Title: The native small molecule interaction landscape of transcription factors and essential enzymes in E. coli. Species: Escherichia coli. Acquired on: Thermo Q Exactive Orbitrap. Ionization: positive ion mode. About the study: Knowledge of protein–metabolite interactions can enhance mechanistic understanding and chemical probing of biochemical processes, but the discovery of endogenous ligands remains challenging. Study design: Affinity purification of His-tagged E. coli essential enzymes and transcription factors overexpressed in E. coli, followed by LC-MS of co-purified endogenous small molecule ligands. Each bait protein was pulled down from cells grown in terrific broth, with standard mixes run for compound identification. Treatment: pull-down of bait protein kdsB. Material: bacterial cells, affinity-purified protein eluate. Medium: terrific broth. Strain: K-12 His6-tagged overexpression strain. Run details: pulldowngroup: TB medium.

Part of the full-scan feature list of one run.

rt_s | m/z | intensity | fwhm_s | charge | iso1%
11 | 265.364 | 1.6e5 | 13 | - | -
16 | 118.089 | 1.1e5 | 12 | - | -
30 | 120.138 | 9.5e4 | 35 | - | -
35 | 265.361 | 1.6e5 | 37 | - | -
40 | 322.185 | 1.9e5 | 50 | - | -
40 | 265.129 | 9.5e4 | 19 | - | -
51 | 265.365 | 1.5e5 | 27 | - | -
51 | 118.157 | 1.4e5 | 8 | - | -
51 | 286.061 | 1.3e5 | 8 | - | -
51 | 297.212 | 1.1e5 | 5 | - | -
54 | 239.224 | 6.8e8 | 5 | 1 | 13
54 | 279.263 | 1.0e7 | 11 | - | -
54 | 301.224 | 1.0e7 | 6 | 1 | 13
54 | 240.221 | 5.1e6 | 10 | - | -
54 | 317.219 | 3.5e6 | 6 | - | -
54 | 242.218 | 1.5e6 | 9 | - | -
54 | 425.178 | 1.1e6 | 4 | - | -
54 | 200.104 | 8.0e5 | 5 | - | -
54 | 118.156 | 4.1e5 | 26 | - | -
54 | 241.320 | 2.2e5 | 7 | - | -
54 | 319.258 | 1.7e5 | 9 | - | -
55 | 178.143 | 2.9e5 | 10 | - | -
58 | 219.242 | 1.4e7 | 10 | 1 | 13
58 | 277.201 | 5.0e6 | 4 | - | -
58 | 255.219 | 4.3e6 | 9 | 1 | 13
58 | 297.183 | 4.2e6 | 4 | - | -
58 | 160.086 | 2.2e6 | 5 | - | -
58 | 279.198 | 1.7e6 | 4 | - | -
58 | 280.267 | 1.7e6 | 10 | - | -
58 | 222.086 | 1.1e6 | 7 | - | -
58 | 260.063 | 9.1e5 | 5 | - | -
58 | 263.109 | 7.7e5 | 9 | - | -
58 | 162.083 | 7.1e5 | 4 | - | -
58 | 393.172 | 6.7e5 | 10 | - | -
58 | 337.146 | 4.0e5 | 5 | - | -
58 | 467.209 | 3.2e5 | 5 | - | -
58 | 1336.342 | 2.5e5 | 9 | - | -
58 | 243.222 | 2.0e5 | 9 | - | -
58 | 1336.426 | 1.4e5 | 7 | - | -
59 | 118.123 | 4.3e8 | 19 | 1 | 7
59 | 140.104 | 1.8e7 | 14 | 1 | 7
59 | 245.099 | 1.9e6 | 7 | - | -
59 | 142.948 | 1.9e6 | 5 | - | -
59 | 257.099 | 1.6e6 | 5 | - | -
59 | 119.120 | 1.6e6 | 21 | - | -
59 | 319.135 | 1.4e6 | 7 | 1 | 17
59 | 304.026 | 1.3e6 | 5 | - | -
59 | 344.019 | 1.2e6 | 4 | - | -
59 | 244.870 | 1.0e6 | 5 | - | -
59 | 189.073 | 7.0e5 | 6 | - | -
59 | 279.080 | 7.0e5 | 6 | - | -
59 | 205.103 | 6.6e5 | 6 | - | -
59 | 375.161 | 6.5e5 | 8 | 1 | 18
59 | 282.044 | 6.0e5 | 5 | - | -
59 | 141.102 | 5.4e5 | 6 | - | -
59 | 301.062 | 4.1e5 | 5 | - | -
59 | 321.151 | 3.8e5 | 8 | - | -
59 | 258.217 | 3.4e5 | 5 | - | -
59 | 333.151 | 3.4e5 | 8 | - | -
59 | 231.083 | 2.9e5 | 6 | - | -
59 | 188.909 | 2.8e5 | 5 | - | -
59 | 351.162 | 2.5e5 | 5 | - | -
59 | 1391.288 | 2.4e5 | 14 | - | -
59 | 473.198 | 2.2e5 | 8 | - | -
59 | 359.129 | 1.9e5 | 5 | - | -
59 | 361.146 | 1.7e5 | 5 | - | -
59 | 388.009 | 1.4e5 | 5 | - | -
60 | 226.904 | 4.6e6 | 6 | - | -
60 | 186.911 | 4.3e6 | 6 | - | -
60 | 180.096 | 4.1e6 | 43 | 1 | 9
60 | 292.875 | 3.5e6 | 6 | - | -
60 | 332.868 | 3.1e6 | 6 | - | -
60 | 246.068 | 2.3e6 | 38 | - | -
60 | 241.231 | 2.2e6 | 8 | - | -
60 | 266.896 | 2.1e6 | 7 | - | -
60 | 398.840 | 1.7e6 | 5 | - | -
60 | 294.873 | 1.2e6 | 6 | - | -
60 | 247.114 | 9.4e5 | 8 | - | -
60 | 311.067 | 9.0e5 | 7 | - | -
60 | 203.088 | 7.9e5 | 8 | - | -
60 | 504.803 | 7.6e5 | 5 | - | -
60 | 270.893 | 7.2e5 | 4 | - | -
60 | 301.125 | 7.1e5 | 9 | - | -
60 | 376.858 | 6.8e5 | 7 | - | -
60 | 267.081 | 6.7e5 | 6 | - | -
60 | 438.832 | 6.6e5 | 6 | - | -
60 | 228.901 | 6.4e5 | 5 | - | -
60 | 200.125 | 5.9e5 | 7 | - | -
60 | 291.140 | 5.6e5 | 7 | - | -
60 | 204.922 | 5.3e5 | 7 | - | -
60 | 449.983 | 5.1e5 | 5 | - | -
60 | 289.125 | 5.0e5 | 7 | - | -
60 | 400.836 | 4.1e5 | 5 | - | -
60 | 233.099 | 3.8e5 | 6 | - | -
60 | 500.858 | 3.3e5 | 5 | - | -
60 | 225.070 | 3.2e5 | 5 | - | -
60 | 341.118 | 3.2e5 | 6 | - | -
60 | 211.055 | 3.2e5 | 6 | - | -
60 | 584.839 | 3.1e5 | 9 | - | -
60 | 610.768 | 3.0e5 | 12 | - | -
